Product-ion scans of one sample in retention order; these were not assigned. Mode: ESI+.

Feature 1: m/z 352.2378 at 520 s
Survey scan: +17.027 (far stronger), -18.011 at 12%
46.0673;400  120.0611;200  123.0562;200  124.9970;200  127.9858;200  128.1067;200  135.1228;200  136.0588;200  136.9899;200  140.0199;400  140.8560;200  142.0326;200  155.0802;400  167.0822;200  172.9644;200  177.0396;200  180.1497;200  184.0869;200  186.0255;400  191.9410;200  194.1221;400  200.9222;200  204.9764;200  205.1737;200  205.7679;200  207.0622;200  232.1456;200  236.7721;200  241.1649;400  243.0542;400  261.8617;200  269.1643;200  273.1935;200  274.0978;200  275.1482;200  334.1845;999

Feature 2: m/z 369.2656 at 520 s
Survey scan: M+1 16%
58.0661;35  84.0817;159  116.1089;19  126.0945;8  128.1115;29  144.1070;22  213.1325;8  226.1676;6  241.1649;151  258.1927;16  296.2069;13  324.2021;21  369.2651;999

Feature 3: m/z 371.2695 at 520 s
58.0682;44  84.0817;118  85.0899;44  101.0619;59  111.0469;44  129.0581;128  241.1714;44  369.2651;999  371.2717;584

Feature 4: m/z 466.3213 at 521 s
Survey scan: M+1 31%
70.0666;160  100.0753;35  118.0890;35  119.0930;35  126.0551;35  133.0884;55  136.0621;35  150.1824;35  155.0767;35  156.1883;35  159.1246;35  171.1762;35  179.1100;55  184.0774;35  190.0551;35  191.1105;35  195.1161;55  200.9362;55  212.1426;35  216.9181;35  223.1427;185  225.0593;35  225.8950;35  226.0936;35  273.1122;35  280.1336;35  292.1766;55  304.8998;35  306.8170;35  320.0101;35  324.0047;35  326.9890;35  345.0306;55  368.0320;55  389.2399;55  466.3200;999

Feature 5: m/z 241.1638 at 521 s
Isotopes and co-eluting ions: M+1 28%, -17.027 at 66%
54.9853;43  98.9789;999

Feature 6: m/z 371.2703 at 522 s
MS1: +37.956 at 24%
43.0562;29  54.0059;20  58.0671;29  59.0620;20  70.0689;29  71.0902;39  71.9197;20  83.0513;39  84.0816;121  85.0872;54  87.0560;20  98.9803;29  101.0632;130  111.0468;220  116.1059;20  117.1181;29  124.9938;20  127.0875;20  128.1066;20  129.0580;262  130.0882;20  134.8810;20  139.0404;20  144.1052;29  145.1125;20  150.0962;20  162.0613;20  162.9624;20  197.1708;29  212.2244;20  241.1626;29  242.1632;70  243.1615;130  298.2129;29  326.2142;29  371.2688;999

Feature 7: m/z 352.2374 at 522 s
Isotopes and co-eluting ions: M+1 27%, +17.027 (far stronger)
43.0184;67  58.0693;106  84.0829;135  94.1280;67  95.8566;67  97.0283;67  98.8559;67  101.0618;67  128.1098;135  134.0320;67  135.9883;67  143.0695;67  146.9875;67  156.0934;67  156.8352;67  160.0103;67  163.1832;67  177.9719;67  184.0830;106  186.0254;173  188.9349;67  214.0258;106  237.0705;67  241.1626;135  243.0519;173  243.1768;67  246.1158;67  254.9151;67  263.1503;67  273.1074;67  274.9872;67  298.9098;106  301.0689;106  307.1714;106  334.1818;173  352.2387;999

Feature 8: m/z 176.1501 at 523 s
60.0565;177  70.0666;801  71.0701;999  84.0829;71  85.0859;96  117.0770;52  131.1032;42

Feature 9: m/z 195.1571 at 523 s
45.0362;999  45.9957;333  48.9556;333  68.0532;333  70.0678;333  77.0396;333  82.9617;333  84.0675;333  89.9380;333  93.0539;333  94.0680;333  95.0534;333  98.9733;333  99.0922;333  104.9283;333  108.0856;333  108.8761;333  109.0697;333  112.0755;333  113.9025;333  116.9357;333  118.9227;666  119.0914;333  122.0713;333  123.0951;333  131.0164;333  131.1451;333  133.0414;333  134.0613;333  137.0622;333  139.1365;666  140.9576;666  148.8883;333  150.0463;333  156.0038;333  163.0432;999

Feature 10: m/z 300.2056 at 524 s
41.9722;500  45.0362;749  46.0663;500  59.0512;500  68.8905;500  83.0859;500  84.0816;500  89.0592;999  100.0190;500  115.9076;250  122.0868;250  123.0936;250  124.9718;250  126.0944;250  127.8777;250  133.0916;250  135.1211;500  136.0686;500  137.9108;250  139.1116;500  141.0427;250  143.1082;500  143.9011;250  146.1521;250  149.1301;250  150.9894;250  194.1219;250  195.1199;500  196.1007;250  196.9281;250  198.9905;250  202.0352;250  206.1631;500  214.9602;749  240.1205;999  241.1342;500

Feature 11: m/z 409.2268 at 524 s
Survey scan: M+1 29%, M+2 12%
46.0691;196  72.0831;391  75.0908;196  78.9897;196  84.0816;293  88.9836;196  101.1085;196  129.1426;293  146.1691;293  163.0719;196  164.9400;98  168.1520;98  170.9224;98  172.1040;98  175.1354;196  176.0796;98  184.0506;196  185.1160;196  193.1129;98  196.0850;98  199.0579;98  200.0386;98  201.1333;196  202.0652;196  208.0968;196  218.0973;196  226.1125;293  230.1263;196  254.1303;196  259.0717;196  289.1790;999  290.0376;196  293.0395;196  304.1125;196  347.2215;293  404.2487;196

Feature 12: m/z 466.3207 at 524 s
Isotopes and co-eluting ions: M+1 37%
71.0559;69  84.0816;104  98.0638;69  123.8791;69  139.0420;35  152.0863;35  160.1828;35  163.0449;35  169.0919;35  174.0509;35  177.0357;35  178.0394;35  184.0754;35  187.9298;35  203.1895;35  207.7766;35  215.0859;69  250.0870;35  251.1861;35  257.9577;35  258.1722;35  258.8817;35  259.7915;35  263.2848;35  267.1734;35  275.1550;35  277.0395;35  328.8645;35  330.9039;35  346.0858;35  346.9465;35  351.2450;35  357.9855;35  391.1218;35  458.1497;69  466.3167;999

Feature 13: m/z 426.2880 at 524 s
84.0817;62  97.0312;157  122.0745;87  123.0781;47  136.0654;999  426.2848;855

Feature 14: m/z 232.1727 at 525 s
46.0635;250  54.0318;250  55.0385;250  56.0534;250  70.0678;500  72.0820;999  84.8865;250  85.0303;749  86.9355;250  87.1111;250  96.9205;250  97.9832;250  98.9762;250  100.0810;749  104.0119;250  105.0608;250  105.9096;250  107.0741;250  109.0992;250  111.1136;250  112.1054;250  113.1105;250  113.8666;250  125.0662;250  126.0551;500  128.0272;250  128.1704;250  129.0342;250  130.0179;250  133.0318;250  138.0662;250  140.9444;250  141.0546;250  141.9104;250  142.8966;250  155.0488;250

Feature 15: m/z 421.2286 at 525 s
84.0817;500  98.0987;749  112.0533;500  130.0707;749  147.8340;250  150.9706;250  151.9409;250  155.1013;250  156.0812;250  170.0162;250  179.8443;250  180.8087;250  187.1351;250  188.1265;250  196.0399;250  211.7642;500  214.1226;250  220.9356;500  231.1446;500  256.9748;250  260.2722;250  262.9135;250  269.9604;250  287.3134;250  301.8402;250  301.9965;250  302.1772;250  336.1581;250  338.9726;250  339.2650;250  342.9143;250  353.7943;250  353.9793;250  360.2150;500  376.2766;500  377.2368;999

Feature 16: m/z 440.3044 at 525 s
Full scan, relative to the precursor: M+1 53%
131.8769;217  143.0596;108  147.0865;108  149.9656;108  150.9792;108  151.1571;108  157.0819;108  159.1069;108  159.8790;108  162.1187;108  163.0397;108  171.9641;108  173.1179;217  186.9756;108  191.1029;108  195.2457;108  198.9074;108  202.1154;108  202.8013;108  204.2609;108  205.0611;108  206.0605;108  207.1149;108  207.8072;108  211.0735;108  342.8649;217  358.1800;108  359.9883;108  361.0850;108  361.2693;108  380.4016;217  381.2188;325  394.2831;217  407.4739;217  435.3566;217  440.2998;999

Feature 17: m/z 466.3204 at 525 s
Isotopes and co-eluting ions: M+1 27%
84.0882;58  107.0538;29  108.9319;29  110.0480;29  113.0448;29  119.9196;29  133.0820;29  151.8785;58  159.1016;58  166.1879;29  173.8546;29  179.1119;29  181.0034;29  187.9531;29  223.1428;87  230.2673;29  230.8669;29  232.0643;58  240.1839;58  241.0974;29  252.8038;29  261.9345;58  273.2214;29  278.2340;29  280.8257;29  340.3323;29  343.0288;29  344.7176;29  345.0229;58  346.0313;29  350.0453;29  351.2611;58  355.0431;29  388.8353;58  404.6844;58  466.3172;999

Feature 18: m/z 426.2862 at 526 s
84.0804;58  97.0298;126  101.0619;66  122.0745;57  123.0750;63  136.0671;999  426.2878;637

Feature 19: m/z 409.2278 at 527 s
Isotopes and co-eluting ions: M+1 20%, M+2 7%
58.0683;85  72.0832;857  75.0933;63  84.0830;585  98.0973;63  99.0923;63  101.1114;85  112.1158;302  115.1253;63  126.0457;63  127.1256;85  128.0559;106  129.1396;417  130.0691;118  131.0680;63  135.0967;63  142.0394;63  146.1709;908  156.1532;63  174.0789;106  184.0489;287  187.1275;85  188.1015;85  202.0594;284  215.0923;106  218.1017;178  219.1407;85  226.1233;106  228.1609;148  265.2155;85  272.1539;247  289.1793;999  301.2326;106  330.2017;166  347.2271;238  391.2084;127

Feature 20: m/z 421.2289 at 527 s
81.0338;144  104.8550;144  112.0563;144  113.9776;144  123.0579;144  130.0708;711  136.0622;144  156.8882;144  168.1741;144  186.0984;144  187.1352;216  199.1831;144  217.2247;144  231.1425;288  256.0475;144  267.0956;144  282.8524;216  287.1515;144  288.1501;144  289.1339;711  290.2054;144  304.8828;144  306.1602;216  312.0010;144  315.1167;144  324.8580;144  349.0443;144  360.2150;216  365.2443;144  376.2603;144  377.2286;999  379.9988;144  382.7240;144  386.1933;144  389.8281;144  421.2279;216

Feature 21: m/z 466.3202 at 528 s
58.0671;23  84.0816;38  132.0704;12  133.1645;12  134.0287;12  136.0685;12  147.1186;12  148.8607;12  155.8721;12  157.0763;12  179.1098;18  184.1287;12  190.0278;12  194.0925;12  195.1689;12  203.8731;12  204.7610;12  206.0581;12  207.0600;12  207.8656;12  210.8507;12  211.1855;12  221.0857;12  223.1467;59  224.0146;12  240.1792;40  296.9593;18  345.0328;18  351.2448;42  368.0396;18  369.2674;30  385.3784;12  390.6992;12  391.6665;12  431.1028;18  466.3165;999

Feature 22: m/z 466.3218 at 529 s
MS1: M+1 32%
70.0678;23  73.0672;18  84.0804;43  125.8831;12  132.8437;12  134.8762;12  138.0809;12  139.8719;12  147.0693;12  150.0842;12  157.8454;18  164.0424;12  179.1156;18  192.8357;12  193.1344;12  195.1258;12  198.0203;12  200.9421;18  203.9154;12  204.0318;12  206.0663;12  211.9502;12  216.9139;12  218.8868;12  219.8130;12  223.1427;51  240.1880;18  297.8223;18  343.0286;18  345.0227;18  351.2530;39  355.2441;18  368.0318;30  369.2623;39  433.1013;18  466.3229;999

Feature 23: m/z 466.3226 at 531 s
70.0689;14  84.0803;78  179.1117;14  200.9341;17  206.0683;14  223.1384;22  240.1836;32  242.0385;14  292.1740;14  296.8747;9  304.0683;14  313.7009;9  319.2084;9  320.0124;9  324.1917;9  325.8640;9  329.9868;9  335.0095;9  337.2253;9  343.0363;17  344.0287;9  345.0330;14  346.0544;9  351.2476;54  355.7819;9  368.0371;9  369.2513;38  370.3161;9  371.0629;9  374.0060;9  378.0065;9  389.2313;9  391.2857;9  399.1841;9  400.1422;9  466.3167;999

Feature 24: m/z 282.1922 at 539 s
43.0194;78  46.0663;78  57.0713;78  58.0651;100  59.0512;78  70.0667;999  73.0313;78  78.9885;78  81.0351;78  84.0791;128  85.0290;78  86.1015;78  87.0443;78  97.0284;164  98.0597;78  99.0825;250  102.0604;78  104.1123;171  112.0801;78  116.0727;78  120.0720;78  126.0914;78  127.0781;128  128.1115;100  134.1021;100  136.0638;78  138.9626;78  144.0716;78  151.0276;78  152.0708;78  162.9500;585  163.1528;78  180.9807;193  223.9834;185  226.1571;128  240.1774;285

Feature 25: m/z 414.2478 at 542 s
46.0682;523  47.0704;523  70.0655;523  102.0604;523  106.1020;333  110.0672;333  115.0921;333  123.0563;333  128.9975;333  136.0671;999  170.0895;333  178.0902;333  182.1358;333  191.0796;523  191.8749;333  193.1131;333  218.0706;333  218.9514;333  224.9561;333  229.9816;333  230.9929;333  234.1069;333  247.1025;523  248.0888;523  264.1112;523  265.1148;666  277.1053;333  277.2293;333  279.1115;333  280.0138;333  295.1075;333  315.9229;333  317.9871;333  326.8164;333  336.1091;333  337.8970;333

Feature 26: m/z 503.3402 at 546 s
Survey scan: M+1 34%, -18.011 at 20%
100.0781;64  100.9192;25  114.0360;25  117.1060;25  130.1075;25  132.1093;25  136.0637;25  141.0695;25  144.0361;25  145.1023;25  146.0723;25  147.8116;39  169.1065;50  195.2024;25  198.1271;25  228.1840;50  248.8396;25  252.8348;25  254.9892;25  262.1186;25  267.0310;25  309.9635;25  312.8229;25  314.2887;25  317.2305;25  348.1597;25  354.0822;64  354.2515;25  356.1267;25  357.2202;25  362.7209;25  365.2010;25  375.2356;111  396.4261;25  397.4229;25  503.3448;999

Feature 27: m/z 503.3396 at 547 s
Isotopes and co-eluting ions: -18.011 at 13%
58.0682;22  85.0522;14  89.9007;14  98.0345;14  100.0767;73  147.1169;14  149.8501;14  169.1028;47  173.0049;14  181.1507;14  182.2039;14  195.1002;14  195.8409;14  206.0723;22  210.9140;22  226.7638;14  228.1818;61  229.1530;14  242.3031;14  262.9428;14  264.8582;14  267.0355;14  274.2488;14  276.1653;14  277.8868;14  281.0585;14  288.7775;14  289.2864;14  327.8763;14  328.0799;14  343.2106;14  353.0884;14  354.0873;43  375.2382;100  414.8483;22  503.3413;999

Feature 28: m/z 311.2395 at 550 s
46.0672;304  57.0701;660  70.0677;96  78.0221;122  78.9872;243  84.0867;96  99.0459;61  100.0794;313  101.0731;61  102.0659;61  110.0729;999  127.0810;96  128.0731;374  138.0973;96  141.1845;61  149.0974;304  152.0792;96  153.0774;96  155.0730;96  156.0792;860  180.0684;182  181.0768;252  186.9157;96  198.0775;156  199.0815;156  208.1838;96  209.1278;156  223.9851;295  236.1408;122  237.1374;122  240.9464;321  255.1505;156  258.9607;156  265.2082;122  275.1828;191  293.1980;156

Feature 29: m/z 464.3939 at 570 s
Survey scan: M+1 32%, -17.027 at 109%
46.0663;999  71.0879;342  73.0480;276  74.0980;145  115.9681;92  127.1493;92  134.9072;92  147.0693;184  149.0289;184  151.0482;92  156.1426;92  169.1412;145  188.1611;145  195.1552;92  207.0378;145  223.0713;92  239.1372;145  248.1616;92  248.2989;92  252.0712;92  255.7595;92  262.0321;92  263.8781;92  322.1656;92  327.0702;92  328.3652;92  337.9329;92  340.0806;92  341.0298;329  342.0271;237  343.0259;999  344.9156;92  370.3514;92  404.8537;145  429.1007;145  431.1031;237

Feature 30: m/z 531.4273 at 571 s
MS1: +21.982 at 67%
57.0723;190  70.9801;121  71.0891;121  73.0325;121  83.0860;121  85.0990;190  97.1060;121  99.1174;121  104.9989;999  113.1344;121  115.0257;121  123.0142;241  127.1304;121  135.1751;121  136.0638;121  140.0599;121  147.0745;121  148.8953;121  169.2035;121  177.0265;121  184.0775;190  222.0944;121  235.1337;121  269.1552;121  273.1982;121  281.9431;121  291.2166;121  308.7303;190  318.0974;121  345.2187;327  363.2407;121  364.1358;121  379.4647;121  384.8632;121  429.4097;121  441.1141;121

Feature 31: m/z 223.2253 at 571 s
42.0515;63  56.0534;125  56.9556;63  73.0325;63  78.9086;63  79.0485;63  88.0225;999  98.9818;125  99.9714;63  100.1119;63  100.8515;63  101.8518;63  105.0709;63  109.8933;63  111.0958;125  112.0578;63  113.8966;63  121.0070;63  123.0625;63  125.0646;63  126.1009;63  126.9260;63  128.1386;63  134.0354;379  136.1195;63  138.9577;63  149.0308;313  150.0568;63  150.9516;63  152.9768;63  157.7996;63  161.1128;63  164.0732;63  167.1695;188  177.2154;63  223.2289;313

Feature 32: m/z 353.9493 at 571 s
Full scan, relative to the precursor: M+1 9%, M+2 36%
55.9577;108  62.9295;108  78.9848;108  104.0693;108  141.0045;54  147.0660;54  149.0256;54  150.9136;54  151.9755;54  154.0948;108  157.9196;54  162.0596;54  163.0882;108  165.0666;54  170.0876;54  174.9515;54  175.8710;54  182.0903;108  186.7950;54  187.0006;54  188.1921;54  210.0376;108  223.1638;54  231.1404;54  239.8769;108  240.9512;161  243.0762;54  250.1206;54  251.1039;54  258.9657;54  263.2737;54  285.9049;999  312.9250;269  313.9178;302  340.9289;341  341.9313;269

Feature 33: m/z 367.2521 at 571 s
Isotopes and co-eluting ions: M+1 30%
68.0138;83  93.1191;83  108.0609;83  117.0909;83  123.8401;83  128.0781;83  129.8432;83  130.9908;83  133.0561;83  134.0386;83  136.1015;83  138.0893;83  144.1104;83  147.1069;83  148.8164;83  152.8691;83  158.1193;83  167.0823;166  176.1488;825  184.0679;83  185.9010;83  188.1400;83  190.0881;249  192.8554;83  197.8228;83  200.9542;83  201.1276;83  204.1424;83  210.2474;83  221.2240;83  228.1694;166  229.1427;166  233.0373;83  237.1508;83  244.1664;999  336.1916;166

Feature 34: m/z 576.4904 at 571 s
57.0702;999  122.9425;500  135.0983;500  142.8227;500  142.9923;500  149.8141;500  153.1890;500  154.0337;500  156.9427;999  160.0283;500  176.1022;500  186.0812;500  227.2235;500  229.0576;500  232.1028;500  233.2841;500  236.2924;500  236.9085;500  239.0896;500  261.7845;500  273.2052;999  290.9193;500  291.1926;500  294.3114;500  302.8445;500  311.3856;500  398.4352;999  399.8503;500  402.1750;500  410.4410;500  411.8573;500  427.5160;500  433.1396;999  485.9826;999  531.4189;999  532.5437;999

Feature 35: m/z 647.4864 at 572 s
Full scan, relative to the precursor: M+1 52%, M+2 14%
180.8994;34  182.2307;34  191.0660;34  193.8442;34  196.8396;34  197.8405;34  202.9934;34  212.9787;34  224.1958;34  236.8306;34  240.1207;34  241.2763;34  242.0235;34  248.9063;34  252.2499;34  254.2897;34  268.1761;34  268.3120;34  270.2029;34  271.7228;34  279.9832;34  326.2983;68  403.6842;68  497.5541;34  508.8844;34  510.0232;34  516.4194;34  523.8135;34  525.6227;34  527.6481;34  531.9957;34  537.0612;68  538.5278;34  547.3234;34  551.7744;34  647.4855;999

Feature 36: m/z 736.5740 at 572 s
74.0968;520  91.0973;347  155.0051;173  168.1667;173  174.1178;173  175.1170;173  185.0435;173  208.9412;173  209.1830;173  224.0570;173  224.2674;173  226.0134;173  233.9392;173  242.2881;173  251.2509;173  264.0747;173  272.7199;173  276.9696;173  283.1857;173  286.1544;173  292.2007;173  441.2381;347  578.4020;173  578.9733;173  581.1904;173  594.3624;173  595.2639;173  597.6699;173  597.8486;173  605.7366;173  609.3392;173  613.8992;173  616.8591;173  622.1094;173  647.4855;999  658.7811;347

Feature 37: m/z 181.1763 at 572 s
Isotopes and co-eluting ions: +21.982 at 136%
40.0686;47  54.9895;55  71.9519;164  75.9323;47  77.0742;47  78.0880;47  78.9785;55  83.0936;55  95.0602;55  96.9965;55  98.9775;999  120.9559;109  124.0748;55  124.9561;47  125.1038;55  132.1514;47  132.8972;47  134.0337;47  134.9284;55  136.0637;47  138.0166;47  138.9709;47  139.1233;47  139.9899;47  141.9807;47  142.9116;47  146.0349;47  149.1131;47  151.1190;47  152.1383;47  153.9099;47  156.1057;47  160.8167;55  165.1477;55  166.1589;55  181.1754;402

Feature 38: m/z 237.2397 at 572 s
80.0500;54  108.0506;73  125.0740;999

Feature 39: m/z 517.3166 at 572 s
90.9605;500  108.0536;500  125.0818;999  126.9323;500  152.9437;500  172.1189;500  195.1494;500  244.0477;500  246.3033;500  315.9553;500  333.1499;428  336.8514;428  337.0604;428  337.6592;500  337.8348;428  339.7802;500  369.2570;500  391.0164;428  394.4308;428  395.2323;428  397.8602;428  399.7546;428  400.7386;428  401.3888;428  401.8704;428  403.3819;428  403.8534;428  407.1192;428  409.3170;428  410.5034;428  410.6601;428  410.9877;428  426.0989;500  470.4199;500  471.1945;500  499.8889;500

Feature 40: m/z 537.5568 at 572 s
62.9841;500  73.0492;500  74.0472;500  115.0604;500  136.8929;500  148.0766;500  170.2085;500  170.9060;500  189.2384;500  223.0881;500  238.1928;500  281.0635;999  281.2991;500  282.0610;999  282.2900;500  283.0532;500  297.3278;500  299.3085;500  301.8913;500  318.1273;500  326.9865;999  327.9885;500  388.4749;500  395.9563;500  399.4315;500  415.0175;500  416.0403;500  442.5023;500  455.0538;500  474.1460;500  501.7948;500  504.1240;500  509.8420;500  517.3137;500  518.1132;500  534.7218;500

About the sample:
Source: Homo sapiens
MS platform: ABI Sciex 6600 TripleTOF
Strain: MCF-7
Genotype: wild type
Material: breast cancer cells
Sample: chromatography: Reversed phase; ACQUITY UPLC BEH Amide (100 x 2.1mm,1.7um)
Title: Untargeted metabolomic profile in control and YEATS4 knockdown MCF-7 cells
